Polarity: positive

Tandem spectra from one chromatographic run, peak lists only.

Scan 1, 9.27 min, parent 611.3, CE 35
	(174.3,3)
	(195.2,10)
	(196.2,5)
	(197.2,3)
	(224.3,4)
	(236.3,8)
	(237.2,4)
	(365.1,7)
	(366.2,11)
	(367.2,10)
	(368.1,3)
	(369.3,9)
	(370.3,5)
	(397.3,45)
	(398.3,62)
	(399.2,93)
	(435.2,4)
	(436.0,4)
	(437.0,13)
	(438.2,12)
	(448.2,17)
	(449.2,64)
	(450.2,100)
	(560.4,3)
	(578.5,6)
	(579.2,42)
	(593.4,4)
	(594.3,9)

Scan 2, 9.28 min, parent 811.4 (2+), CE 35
	(439.2,2)
	(456.0,2)
	(626.3,2)
	(658.3,2)
	(666.4,15)
	(680.2,53)
	(680.9,15)
	(722.4,4)
	(723.1,13)
	(728.0,7)
	(728.8,2)
	(736.7,100)
	(737.4,26)
	(788.5,19)
	(793.0,2)
	(794.0,8)
	(802.2,3)
	(994.4,3)
	(995.5,3)
	(996.4,2)
	(1065.4,4)
	(1066.4,7)
	(1164.4,7)
	(1165.6,20)
	(1166.6,4)
	(1221.5,3)
	(1222.6,7)
	(1223.6,2)

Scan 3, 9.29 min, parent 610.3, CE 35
	(174.1,3)
	(192.2,3)
	(195.1,17)
	(196.1,5)
	(224.4,3)
	(236.2,9)
	(237.2,3)
	(336.4,3)
	(349.3,2)
	(365.1,8)
	(366.2,13)
	(368.2,6)
	(369.2,11)
	(380.2,3)
	(397.2,66)
	(398.2,94)
	(405.2,3)
	(414.2,2)
	(434.2,3)
	(436.1,9)
	(437.2,13)
	(448.2,65)
	(449.3,100)
	(561.2,3)
	(577.4,8)
	(578.2,32)
	(592.2,5)
	(593.3,5)

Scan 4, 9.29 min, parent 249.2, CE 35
	(86.4,3)
	(101.0,9)
	(114.6,13)
	(115.3,19)
	(117.2,10)
	(132.3,5)
	(135.2,1)
	(173.0,100)
	(175.0,6)
	(189.1,2)
	(191.2,1)
	(193.2,2)
	(221.1,2)
	(230.9,10)
	(234.2,1)
	(240.1,2)

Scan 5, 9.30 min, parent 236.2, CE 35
	(86.2,100)
	(87.3,12)
	(166.2,3)

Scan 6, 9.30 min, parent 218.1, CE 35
	(81.3,30)
	(100.5,8)
	(111.2,7)
	(122.3,29)
	(122.9,21)
	(128.1,21)
	(129.2,10)
	(132.4,15)
	(133.6,14)
	(134.2,12)
	(137.4,13)
	(144.2,8)
	(145.8,14)
	(146.7,13)
	(172.1,49)
	(174.1,20)
	(176.2,52)
	(177.1,8)
	(178.0,30)
	(189.6,30)
	(190.3,55)
	(196.1,12)
	(197.2,14)
	(198.7,19)
	(200.2,100)
	(201.2,92)
	(203.5,18)
	(208.8,14)

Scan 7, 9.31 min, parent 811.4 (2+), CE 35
	(308.3,3)
	(456.2,2)
	(665.7,3)
	(666.4,15)
	(671.9,2)
	(680.3,67)
	(681.6,3)
	(722.8,10)
	(723.5,6)
	(727.7,5)
	(728.4,3)
	(736.3,12)
	(737.0,100)
	(738.0,5)
	(788.2,11)
	(789.0,10)
	(793.3,6)
	(794.1,11)
	(802.3,3)
	(995.5,3)
	(1065.4,5)
	(1066.4,9)
	(1164.6,9)
	(1165.6,18)
	(1166.6,4)
	(1221.5,5)
	(1222.5,9)
	(1223.5,2)

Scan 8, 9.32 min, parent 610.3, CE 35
	(174.2,3)
	(175.2,2)
	(195.2,14)
	(196.3,5)
	(224.1,2)
	(236.2,7)
	(237.1,3)
	(355.2,2)
	(365.2,6)
	(366.3,13)
	(367.5,2)
	(368.3,6)
	(369.2,11)
	(380.4,2)
	(381.1,2)
	(397.2,52)
	(398.2,100)
	(414.2,2)
	(435.2,2)
	(436.2,7)
	(437.2,12)
	(448.2,42)
	(449.2,97)
	(449.9,2)
	(577.4,4)
	(578.3,33)
	(592.2,5)
	(593.2,4)

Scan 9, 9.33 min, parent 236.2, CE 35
	(86.3,100)
	(87.3,13)
	(166.2,4)

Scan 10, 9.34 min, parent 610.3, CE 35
	(174.3,2)
	(195.2,15)
	(196.3,5)
	(224.3,2)
	(236.2,8)
	(237.3,3)
	(336.4,3)
	(349.2,2)
	(365.2,6)
	(366.2,13)
	(367.6,2)
	(368.2,6)
	(369.2,8)
	(397.2,48)
	(398.2,84)
	(398.9,2)
	(404.4,2)
	(405.3,2)
	(414.2,3)
	(435.2,2)
	(436.2,5)
	(437.1,11)
	(448.2,41)
	(449.2,100)
	(560.2,2)
	(578.2,32)
	(592.2,4)
	(593.3,6)

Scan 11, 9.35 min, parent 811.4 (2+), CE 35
	(456.3,2)
	(538.3,1)
	(666.4,12)
	(667.3,2)
	(679.9,16)
	(680.6,41)
	(722.9,12)
	(723.8,2)
	(727.8,3)
	(728.5,3)
	(736.9,100)
	(737.9,5)
	(780.5,2)
	(788.5,18)
	(793.6,5)
	(794.4,3)
	(802.1,2)
	(994.5,2)
	(995.5,2)
	(1065.4,2)
	(1066.4,6)
	(1067.4,2)
	(1164.5,6)
	(1165.5,14)
	(1166.6,4)
	(1221.5,2)
	(1222.6,7)
	(1359.6,2)

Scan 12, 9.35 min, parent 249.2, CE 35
	(81.4,1)
	(85.8,3)
	(86.5,3)
	(100.5,1)
	(101.2,5)
	(109.5,1)
	(114.6,12)
	(115.2,17)
	(117.1,18)
	(132.2,10)
	(133.2,1)
	(159.2,1)
	(161.3,1)
	(167.8,1)
	(171.4,2)
	(172.4,19)
	(173.1,100)
	(175.0,13)
	(177.0,1)
	(189.0,5)
	(193.2,5)
	(203.1,2)
	(207.1,1)
	(213.2,2)
	(221.3,3)
	(231.0,16)
	(232.1,2)
	(234.1,2)

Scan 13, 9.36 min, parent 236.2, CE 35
	(86.3,100)
	(87.3,17)
	(166.2,5)

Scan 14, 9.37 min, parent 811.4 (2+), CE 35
	(308.2,2)
	(421.3,2)
	(538.4,2)
	(555.1,2)
	(665.7,3)
	(666.3,10)
	(667.0,4)
	(680.2,51)
	(681.0,15)
	(722.9,16)
	(728.0,8)
	(736.8,100)
	(737.5,30)
	(788.6,22)
	(793.3,6)
	(794.1,8)
	(802.1,2)
	(994.6,2)
	(995.4,3)
	(1065.5,6)
	(1066.4,6)
	(1067.5,2)
	(1164.7,8)
	(1165.5,20)
	(1166.6,4)
	(1221.4,3)
	(1222.5,7)
	(1223.5,3)

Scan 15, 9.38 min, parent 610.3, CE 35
	(174.3,3)
	(192.1,2)
	(195.2,20)
	(196.2,5)
	(224.2,3)
	(236.2,10)
	(237.3,4)
	(334.2,2)
	(336.3,3)
	(337.3,2)
	(348.4,2)
	(349.3,2)
	(353.1,2)
	(365.2,12)
	(366.2,12)
	(368.1,14)
	(369.2,9)
	(397.2,80)
	(398.2,97)
	(435.2,4)
	(436.2,12)
	(437.1,11)
	(448.2,95)
	(449.3,100)
	(577.3,14)
	(578.3,34)
	(592.3,4)
	(593.2,3)

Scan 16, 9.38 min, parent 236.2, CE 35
	(86.3,100)
	(87.3,9)
	(166.2,2)

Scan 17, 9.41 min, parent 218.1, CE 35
	(70.2,5)
	(112.4,8)
	(122.3,6)
	(126.2,12)
	(129.3,15)
	(136.3,7)
	(148.1,2)
	(150.4,5)
	(154.8,7)
	(158.1,4)
	(162.2,6)
	(168.2,6)
	(172.3,17)
	(174.2,8)
	(175.4,5)
	(176.3,15)
	(177.5,21)
	(183.0,2)
	(190.2,54)
	(193.8,13)
	(195.2,11)
	(197.3,14)
	(199.2,3)
	(200.2,100)
	(201.1,83)
	(205.5,7)
	(209.2,13)
	(216.5,9)

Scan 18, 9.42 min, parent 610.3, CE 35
	(174.3,2)
	(192.3,2)
	(195.1,19)
	(196.2,6)
	(224.3,2)
	(236.1,7)
	(237.1,4)
	(337.2,2)
	(338.1,2)
	(348.1,3)
	(349.4,2)
	(365.4,5)
	(366.3,14)
	(367.5,2)
	(368.2,7)
	(369.2,9)
	(397.2,44)
	(398.2,95)
	(434.3,2)
	(435.2,3)
	(436.4,9)
	(437.3,12)
	(448.2,49)
	(449.2,100)
	(577.5,5)
	(578.3,34)
	(592.3,4)
	(593.3,6)

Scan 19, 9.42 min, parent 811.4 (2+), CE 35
	(308.2,3)
	(438.9,2)
	(456.0,2)
	(666.2,14)
	(666.9,3)
	(680.3,66)
	(682.7,2)
	(722.8,15)
	(723.5,7)
	(727.7,3)
	(728.4,3)
	(736.8,100)
	(737.5,21)
	(788.4,21)
	(789.5,2)
	(793.6,9)
	(794.4,2)
	(801.9,2)
	(994.4,3)
	(995.4,3)
	(1065.4,5)
	(1066.4,6)
	(1164.6,11)
	(1165.5,18)
	(1166.6,6)
	(1221.5,4)
	(1222.5,11)
	(1223.5,3)

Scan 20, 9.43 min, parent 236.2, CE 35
	(86.3,100)
	(87.3,13)
	(166.3,5)

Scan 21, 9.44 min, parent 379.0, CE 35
	(309.9,32)
	(311.0,100)

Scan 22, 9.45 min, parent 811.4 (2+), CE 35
	(308.2,4)
	(456.1,2)
	(666.2,14)
	(666.9,6)
	(680.2,61)
	(681.0,20)
	(723.0,17)
	(727.8,4)
	(728.6,3)
	(736.8,100)
	(737.5,34)
	(788.3,19)
	(789.0,7)
	(793.7,14)
	(794.4,3)
	(802.1,6)
	(994.6,5)
	(995.6,4)
	(996.6,2)
	(1065.5,4)
	(1066.5,7)
	(1164.8,15)
	(1165.6,18)
	(1166.5,8)
	(1167.5,2)
	(1221.5,4)
	(1222.6,11)
	(1223.6,4)

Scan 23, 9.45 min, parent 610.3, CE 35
	(174.1,3)
	(192.2,2)
	(195.1,16)
	(196.2,4)
	(224.1,3)
	(225.2,2)
	(236.2,8)
	(237.2,4)
	(337.2,2)
	(348.2,2)
	(349.3,2)
	(365.1,7)
	(366.3,13)
	(368.2,10)
	(369.2,10)
	(381.2,2)
	(397.2,68)
	(398.3,86)
	(413.3,2)
	(435.4,3)
	(436.2,10)
	(437.2,12)
	(448.2,74)
	(449.2,100)
	(577.2,8)
	(578.4,28)
	(592.1,5)
	(593.3,3)

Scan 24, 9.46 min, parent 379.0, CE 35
	(310.0,30)
	(311.0,100)

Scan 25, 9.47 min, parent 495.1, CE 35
	(181.0,3)
	(265.2,5)
	(301.2,6)
	(303.0,13)
	(309.2,4)
	(317.0,8)
	(319.0,100)
	(321.1,6)
	(332.9,37)
	(349.0,7)
	(361.0,59)
	(365.0,17)
	(375.0,10)
	(377.0,3)
	(380.5,9)
	(393.1,6)
	(396.3,8)
	(397.3,22)
	(398.9,10)
	(406.9,6)
	(434.6,10)
	(448.6,9)
	(454.4,3)
	(466.6,6)
	(477.1,56)

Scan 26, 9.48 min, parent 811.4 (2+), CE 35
	(308.2,2)
	(538.4,2)
	(658.0,2)
	(666.1,15)
	(667.0,6)
	(671.4,2)
	(680.3,63)
	(681.4,4)
	(722.8,13)
	(723.4,5)
	(728.0,8)
	(736.8,100)
	(737.4,32)
	(780.0,2)
	(788.3,12)
	(789.0,8)
	(793.6,13)
	(801.8,3)
	(994.3,2)
	(995.4,3)
	(1065.5,5)
	(1066.4,7)
	(1164.6,9)
	(1165.5,17)
	(1166.5,4)
	(1221.4,4)
	(1222.5,9)
	(1223.6,3)

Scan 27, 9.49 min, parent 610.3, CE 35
	(174.3,3)
	(192.2,2)
	(193.2,2)
	(195.1,17)
	(196.1,7)
	(224.2,3)
	(236.2,8)
	(237.3,4)
	(354.2,2)
	(355.2,2)
	(365.2,9)
	(366.1,14)
	(368.1,7)
	(369.2,9)
	(381.2,2)
	(397.2,58)
	(398.2,98)
	(404.2,2)
	(434.2,3)
	(435.2,3)
	(436.1,6)
	(437.2,13)
	(448.2,66)
	(449.2,100)
	(577.3,5)
	(578.3,41)
	(592.3,3)
	(593.3,4)

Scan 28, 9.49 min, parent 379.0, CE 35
	(310.1,42)
	(311.0,100)

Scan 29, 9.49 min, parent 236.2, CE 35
	(86.3,100)
	(87.3,11)
	(166.2,3)

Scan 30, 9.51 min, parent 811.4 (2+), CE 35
	(308.2,3)
	(456.3,2)
	(538.5,2)
	(626.4,2)
	(665.9,9)
	(666.5,14)
	(679.8,12)
	(680.5,55)
	(681.5,3)
	(722.9,16)
	(728.1,7)
	(736.7,100)
	(737.5,33)
	(764.6,2)
	(788.4,14)
	(789.0,6)
	(793.4,6)
	(794.1,5)
	(802.1,3)
	(994.6,4)
	(995.4,3)
	(1065.5,4)
	(1066.5,6)
	(1164.6,8)
	(1165.6,19)
	(1166.6,7)
	(1221.6,3)
	(1222.6,9)

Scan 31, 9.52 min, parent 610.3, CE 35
	(174.1,4)
	(192.2,2)
	(195.1,17)
	(196.2,4)
	(236.2,8)
	(237.2,4)
	(337.2,3)
	(365.2,7)
	(366.2,15)
	(367.4,2)
	(368.2,10)
	(369.2,8)
	(381.2,2)
	(397.2,84)
	(398.2,94)
	(413.3,3)
	(434.2,3)
	(435.3,4)
	(436.2,10)
	(437.1,12)
	(448.2,73)
	(449.2,100)
	(561.3,2)
	(577.3,9)
	(578.3,37)
	(581.3,2)
	(592.3,4)
	(593.2,3)

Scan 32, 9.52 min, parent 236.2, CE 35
	(86.3,100)
	(87.3,12)
	(166.2,4)

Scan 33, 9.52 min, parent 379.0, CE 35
	(310.1,39)
	(311.0,100)

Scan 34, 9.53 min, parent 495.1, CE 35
	(213.0,6)
	(241.3,13)
	(245.7,12)
	(254.4,10)
	(272.8,9)
	(277.1,4)
	(285.6,5)
	(315.0,44)
	(318.1,7)
	(319.1,66)
	(325.5,13)
	(333.1,15)
	(344.9,3)
	(349.0,53)
	(360.7,11)
	(379.6,12)
	(390.9,20)
	(396.8,16)
	(404.8,21)
	(435.2,7)
	(449.0,100)
	(477.1,31)

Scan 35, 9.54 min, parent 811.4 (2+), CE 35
	(308.2,2)
	(456.3,2)
	(666.2,14)
	(666.9,3)
	(671.5,3)
	(680.2,51)
	(680.9,12)
	(681.5,3)
	(722.7,11)
	(723.5,5)
	(728.1,6)
	(736.7,100)
	(737.5,32)
	(788.2,16)
	(788.8,8)
	(793.6,11)
	(794.3,2)
	(802.1,3)
	(994.5,6)
	(995.4,3)
	(1065.4,4)
	(1066.4,8)
	(1164.5,10)
	(1165.5,19)
	(1166.5,6)
	(1221.6,5)
	(1222.5,7)
	(1223.5,2)

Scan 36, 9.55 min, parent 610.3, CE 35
	(174.2,3)
	(192.3,2)
	(195.1,17)
	(196.2,5)
	(224.1,3)
	(236.1,6)
	(237.3,3)
	(337.3,3)
	(365.2,8)
	(366.3,14)
	(368.2,7)
	(369.2,11)
	(380.4,3)
	(397.2,56)
	(398.2,96)
	(405.1,2)
	(414.3,2)
	(434.1,2)
	(435.2,3)
	(436.1,8)
	(437.1,12)
	(448.2,60)
	(449.2,100)
	(577.2,5)
	(578.2,36)
	(581.2,2)
	(592.4,6)
	(593.5,2)

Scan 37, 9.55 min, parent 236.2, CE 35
	(86.3,100)
	(87.3,15)
	(166.2,4)

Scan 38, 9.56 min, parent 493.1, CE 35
	(221.3,9)
	(238.9,5)
	(271.2,9)
	(289.6,6)
	(299.2,9)
	(301.5,18)
	(312.0,12)
	(313.1,8)
	(315.2,5)
	(317.0,100)
	(331.1,3)
	(341.6,16)
	(347.3,4)
	(349.4,2)
	(377.3,18)
	(395.1,32)
	(403.0,3)
	(419.3,3)
	(448.1,5)
	(449.2,7)
	(456.3,6)
	(470.3,44)
	(473.1,6)
	(475.4,18)

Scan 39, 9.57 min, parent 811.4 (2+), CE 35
	(308.2,3)
	(456.2,2)
	(666.3,16)
	(667.1,5)
	(680.2,44)
	(681.0,20)
	(722.7,15)
	(723.5,5)
	(727.7,3)
	(728.6,5)
	(736.8,100)
	(737.4,27)
	(788.5,27)
	(793.6,9)
	(794.3,3)
	(796.4,2)
	(994.4,2)
	(995.5,2)
	(1065.6,6)
	(1066.5,9)
	(1067.4,3)
	(1164.6,11)
	(1165.6,20)
	(1166.5,6)
	(1221.4,3)
	(1222.4,10)
	(1223.7,3)
	(1359.6,2)

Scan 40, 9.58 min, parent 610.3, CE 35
	(174.2,2)
	(192.2,2)
	(195.2,14)
	(196.2,8)
	(224.1,3)
	(236.2,8)
	(237.3,4)
	(337.3,4)
	(355.3,2)
	(365.2,8)
	(366.3,15)
	(367.2,3)
	(368.2,6)
	(369.3,8)
	(381.3,2)
	(397.2,57)
	(398.2,95)
	(405.3,3)
	(434.2,4)
	(435.2,3)
	(436.2,8)
	(437.2,9)
	(448.2,56)
	(449.2,100)
	(560.9,2)
	(578.2,44)
	(592.5,4)
	(593.3,4)

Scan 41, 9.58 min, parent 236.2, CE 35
	(86.3,100)
	(87.3,10)
	(166.2,3)

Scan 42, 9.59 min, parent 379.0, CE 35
	(310.0,30)
	(311.0,100)

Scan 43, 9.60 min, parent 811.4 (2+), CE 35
	(308.3,3)
	(456.2,2)
	(538.2,2)
	(666.4,16)
	(667.3,2)
	(671.6,2)
	(680.2,58)
	(680.9,23)
	(722.4,4)
	(723.0,16)
	(728.0,5)
	(736.8,100)
	(737.5,30)
	(780.0,2)
	(788.5,21)
	(793.3,6)
	(793.9,5)
	(994.5,4)
	(995.4,4)
	(1065.3,5)
	(1066.3,9)
	(1067.5,2)
	(1164.5,9)
	(1165.5,18)
	(1166.5,6)
	(1221.6,3)
	(1222.6,11)
	(1223.6,2)

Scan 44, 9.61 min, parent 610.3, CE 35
	(174.1,2)
	(195.1,14)
	(196.3,5)
	(224.3,2)
	(225.3,2)
	(236.1,8)
	(237.2,3)
	(334.2,2)
	(336.2,2)
	(337.2,3)
	(348.3,2)
	(365.2,8)
	(366.2,12)
	(368.2,7)
	(369.2,10)
	(397.2,72)
	(398.2,100)
	(414.3,2)
	(434.3,3)
	(435.1,4)
	(436.1,12)
	(437.1,13)
	(448.2,65)
	(449.2,95)
	(577.2,8)
	(578.4,32)
	(592.2,5)
	(593.3,3)

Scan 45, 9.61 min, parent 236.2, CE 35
	(86.3,100)
	(87.4,14)
	(166.1,4)
	(179.1,1)

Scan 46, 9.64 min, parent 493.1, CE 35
	(208.9,9)
	(211.2,11)
	(253.2,3)
	(301.1,20)
	(309.2,24)
	(313.1,11)
	(315.9,5)
	(317.0,100)
	(319.1,14)
	(320.3,48)
	(327.4,12)
	(334.7,21)
	(343.1,9)
	(344.9,24)
	(348.6,35)
	(358.8,30)
	(361.5,16)
	(387.4,12)
	(395.1,72)
	(403.2,76)
	(406.2,15)
	(416.7,16)
	(430.8,7)
	(447.3,10)
	(449.4,36)
	(451.0,3)
	(457.3,37)
	(474.1,15)

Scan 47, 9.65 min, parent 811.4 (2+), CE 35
	(308.1,3)
	(439.2,2)
	(456.2,2)
	(665.9,5)
	(666.7,14)
	(671.5,2)
	(680.2,54)
	(681.0,14)
	(722.8,14)
	(723.4,5)
	(728.1,8)
	(736.7,100)
	(737.4,36)
	(788.4,16)
	(793.3,4)
	(794.1,9)
	(802.2,5)
	(994.5,3)
	(995.4,4)
	(1065.6,4)
	(1066.5,8)
	(1067.5,2)
	(1164.7,10)
	(1165.6,20)
	(1166.6,6)
	(1221.6,4)
	(1222.6,10)
	(1359.8,2)

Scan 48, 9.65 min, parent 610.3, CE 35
	(174.2,3)
	(195.2,12)
	(196.2,6)
	(224.2,3)
	(236.3,8)
	(237.3,3)
	(354.1,2)
	(365.1,9)
	(366.3,13)
	(367.3,2)
	(368.2,9)
	(369.3,9)
	(397.2,53)
	(398.2,93)
	(404.3,2)
	(414.0,2)
	(434.3,2)
	(435.2,3)
	(436.2,9)
	(437.2,14)
	(448.2,54)
	(449.2,100)
	(561.2,2)
	(577.4,5)
	(578.3,36)
	(581.2,2)
	(592.2,3)
	(593.2,5)

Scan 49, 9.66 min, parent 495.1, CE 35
	(225.4,21)
	(239.4,7)
	(255.3,28)
	(273.0,9)
	(297.2,7)
	(297.8,13)
	(306.9,15)
	(319.0,44)
	(333.0,100)
	(349.1,28)
	(356.1,8)
	(363.2,16)
	(375.2,9)
	(390.9,7)
	(397.2,61)
	(403.1,19)
	(404.7,34)
	(405.5,20)
	(407.4,33)
	(419.9,8)
	(435.0,25)
	(448.6,41)
	(451.8,13)
	(459.9,14)
	(476.8,16)
	(477.4,44)
	(478.3,51)

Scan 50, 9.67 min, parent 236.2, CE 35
	(86.3,100)
	(87.3,13)
	(166.1,4)

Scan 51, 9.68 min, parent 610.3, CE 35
	(174.2,3)
	(195.2,17)
	(196.1,6)
	(224.3,3)
	(236.3,8)
	(237.3,5)
	(337.3,2)
	(349.3,2)
	(365.2,8)
	(366.2,12)
	(368.3,7)
	(369.3,9)
	(397.2,65)
	(398.2,89)
	(404.2,3)
	(405.2,2)
	(413.2,2)
	(434.2,3)
	(435.3,4)
	(436.2,10)
	(437.1,13)
	(448.2,63)
	(449.1,100)
	(561.1,2)
	(577.3,8)
	(578.3,30)
	(592.2,5)
	(593.3,4)
